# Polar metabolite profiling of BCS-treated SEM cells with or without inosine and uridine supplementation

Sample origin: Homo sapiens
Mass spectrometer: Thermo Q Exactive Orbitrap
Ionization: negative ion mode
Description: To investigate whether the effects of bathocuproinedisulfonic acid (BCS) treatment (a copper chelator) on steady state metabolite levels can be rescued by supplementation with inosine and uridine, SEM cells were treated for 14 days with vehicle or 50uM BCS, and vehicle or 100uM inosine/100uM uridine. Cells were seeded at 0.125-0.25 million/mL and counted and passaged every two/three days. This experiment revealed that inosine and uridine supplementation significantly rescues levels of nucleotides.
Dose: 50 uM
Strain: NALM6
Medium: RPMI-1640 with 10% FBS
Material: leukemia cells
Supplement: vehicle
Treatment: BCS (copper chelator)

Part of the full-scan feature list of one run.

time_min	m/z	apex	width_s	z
7.34	331.028	2.6e5	12	-
7.34	365.043	2.2e5	24	-
7.34	439.090	2.1e5	20	-
7.34	161.027	2.0e5	8	-
7.34	81.046	2.0e5	57	-
7.34	397.008	1.9e5	34	-
7.34	112.014	1.5e5	17	-
7.34	129.032	1.3e5	19	-
7.34	479.084	1.2e5	7	-
7.34	471.205	1.2e5	6	-
7.34	313.017	1.2e5	15	-
7.34	361.039	1.2e5	12	-
7.34	144.032	1.1e5	14	-
7.34	169.989	1.1e5	9	-
7.36	95.980	2.1e5	66	-
7.36	153.994	1.1e5	10	-
7.36	425.074	8.4e4	12	-
7.36	304.037	8.4e4	8	-
7.38	334.998	1.1e5	8	-
7.40	316.036	4.9e5	20	-
7.40	346.058	2.0e5	24	-
7.40	406.008	1.6e5	15	-
7.40	193.036	1.4e5	17	-
7.40	157.016	1.2e5	10	-
7.40	168.031	8.7e4	5	-
7.42	289.037	1.5e6	22	1
7.42	145.027	6.2e5	9	-
7.42	344.031	5.5e5	22	-
7.42	288.041	4.0e5	23	-
7.42	378.036	4.0e5	17	-
7.42	346.031	3.1e5	16	-
7.42	253.057	2.2e5	18	-
7.42	421.043	1.9e5	23	-
7.42	321.063	1.2e5	9	-
7.42	351.055	1.0e5	9	-
7.44	318.096	1.1e6	14	-
7.44	197.023	3.5e5	13	-
7.46	171.008	1.6e6	15	-
7.46	144.967	1.4e6	10	-
7.46	158.995	5.1e5	18	-
7.46	439.148	4.6e5	11	-
7.46	351.074	3.6e5	23	-
7.46	159.031	2.5e5	21	-
7.46	397.043	2.4e5	16	-
7.48	308.099	1.6e6	15	1
7.48	379.032	8.4e5	21	-
7.48	256.096	4.3e5	14	-
7.48	202.974	3.5e5	14	-
7.48	361.022	2.7e5	20	-
7.48	331.555	2.6e5	6	-
7.48	376.041	2.4e5	14	-
7.48	204.970	1.9e5	9	-
7.48	287.041	1.2e5	25	-
7.50	145.004	1.2e6	15	-
7.50	409.043	8.0e5	17	-
7.50	402.117	5.5e5	14	-
7.50	448.122	2.6e5	14	-
7.50	408.046	2.5e5	32	-
7.50	420.127	2.4e5	18	-
7.50	299.022	2.3e5	13	-
7.50	323.078	1.6e5	15	-
7.50	217.049	1.6e5	15	-
7.52	130.052	1.2e6	29	-
7.52	197.809	1.1e6	11	-
7.52	364.041	1.1e6	32	-
7.52	199.806	7.6e5	10	-
7.52	379.069	5.4e5	38	-
7.52	229.987	5.3e5	6	-
7.52	305.032	3.4e5	23	-
7.52	166.016	3.3e5	39	-
7.52	305.015	3.2e5	17	-
7.52	248.973	1.6e5	14	-
7.54	145.033	4.2e5	10	-
7.56	136.864	2.5e5	38	-
7.57	216.994	1.1e6	18	-
7.57	392.036	5.2e5	24	-
7.57	222.992	3.7e5	17	-
7.57	363.074	1.9e5	15	-
7.57	142.016	1.9e5	9	-
7.57	74.025	1.6e5	39	-
7.59	217.030	9.8e5	25	-
7.59	281.051	9.0e5	32	-
7.59	132.869	9.0e5	35	-
7.59	196.987	9.0e5	15	-
7.59	130.063	8.6e5	16	-
7.59	94.925	6.9e5	14	-
7.59	329.032	6.7e5	10	-
7.59	83.014	6.3e5	13	-
7.59	86.001	3.7e5	9	-
7.59	407.063	3.4e5	10	-
7.59	320.051	3.2e5	20	-
7.61	219.051	9.3e5	23	-
7.61	318.052	7.7e5	36	-
7.61	371.047	4.0e5	13	-
7.61	187.026	3.9e5	11	-
7.61	246.026	3.6e5	14	-
7.61	178.976	3.1e5	9	-
7.61	333.066	2.5e5	10	-
7.61	199.026	2.3e5	13	-
7.63	144.998	5.2e5	9	-
